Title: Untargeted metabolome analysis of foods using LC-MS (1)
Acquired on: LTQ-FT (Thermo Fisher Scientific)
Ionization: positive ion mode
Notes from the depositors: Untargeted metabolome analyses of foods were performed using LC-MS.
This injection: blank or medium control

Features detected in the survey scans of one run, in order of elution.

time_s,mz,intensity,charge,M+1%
2250,613.778,4.5e3,-,-
2250,690.498,4.5e3,-,-
2250,552.402,2.5e3,-,-
2252,424.942,2.9e3,-,-
2255,789.153,2.7e3,-,-
2259,789.181,3.1e3,-,-
2262,690.537,4.4e3,-,-
2262,613.813,4.1e3,-,-
2262,552.434,3.1e3,-,-
2266,249.206,3.2e3,-,-
2266,394.589,2.7e3,-,-
2269,1381.008,2.7e3,-,-
2276,613.801,5.3e3,-,-
2276,690.524,5.1e3,-,-
2276,789.165,3.7e3,-,-
2278,552.425,3.2e3,-,-
2278,394.595,3.1e3,-,-
2281,249.206,2.5e3,-,-
2285,613.790,5.3e3,-,-
2285,690.512,5.1e3,-,-
2285,552.409,3.4e3,-,-
2285,424.934,2.7e3,-,-
2288,613.782,2.5e3,-,-
2295,613.819,3.0e3,-,-
2295,613.836,2.9e3,-,-
2297,249.206,3.1e3,-,-
2299,690.525,5.3e3,-,-
2299,789.167,3.8e3,-,-
2299,552.420,3.7e3,-,-
2299,424.941,3.1e3,-,-
2299,1380.997,2.5e3,-,-
2304,613.803,4.9e3,-,-
2304,392.287,4.1e3,-,-
2309,424.948,2.5e3,-,-
2311,249.206,2.9e3,1,20
2314,613.821,5.0e3,-,-
2314,789.197,3.6e3,-,-
2316,613.837,3.6e3,-,-
2316,552.454,2.8e3,-,-
2321,690.523,3.6e3,-,-
2327,432.280,3.0e3,-,-
2330,613.791,3.3e3,-,-
2332,690.532,5.1e3,-,-
2332,789.182,3.8e3,-,-
2332,424.950,3.0e3,-,-
2332,394.596,2.8e3,-,-
2337,266.232,2.4e3,-,-
2339,613.826,4.6e3,-,-
2339,690.553,4.4e3,-,-
2342,552.434,3.6e3,-,-
2347,789.166,3.2e3,-,-
2351,613.810,5.2e3,-,-
2353,552.428,4.0e3,1,13
2358,552.411,2.8e3,-,-
2358,424.935,2.6e3,-,-
2367,552.419,3.2e3,-,-
2369,690.569,3.7e3,-,-
2369,613.843,3.5e3,-,-
2371,690.555,5.3e3,-,-
2371,1381.077,2.7e3,-,-
2371,424.965,2.5e3,-,-
2373,613.803,5.0e3,-,-
2378,690.542,4.9e3,-,-
2378,613.820,4.8e3,-,-
2378,789.188,3.7e3,-,-
2378,394.601,2.6e3,-,-
2378,424.955,2.6e3,-,-
2380,552.442,3.3e3,-,-
2387,690.522,5.0e3,-,-
2387,789.167,3.7e3,-,-
2389,690.516,3.0e3,-,-
2391,789.147,3.6e3,-,-
2391,249.206,2.9e3,-,-
2393,394.591,2.7e3,-,-
2393,1380.994,2.5e3,-,-
2395,552.409,3.2e3,-,-
2395,1380.968,2.6e3,-,-
2398,690.507,4.8e3,-,-
2398,613.786,4.7e3,-,-
2402,476.306,3.9e3,-,-
2402,552.421,3.3e3,-,-
2413,690.530,5.3e3,-,-
2416,613.806,5.2e3,-,-
2416,789.174,4.0e3,-,-
2416,552.428,3.5e3,-,-
2416,198.185,2.6e3,-,-
2422,249.206,2.9e3,-,-
2424,690.500,3.5e3,-,-
2424,613.779,3.4e3,-,-
2426,789.185,3.8e3,-,-
2431,392.287,3.6e3,-,-
2431,424.945,3.0e3,-,-
2431,394.592,2.7e3,-,-
2441,552.440,3.1e3,-,-
2447,325.210,2.5e3,-,-
2451,613.822,4.7e3,-,-
2451,690.549,4.6e3,-,-
2455,1381.025,2.7e3,-,-
2457,249.206,3.5e3,-,-
2459,613.813,5.5e3,-,-
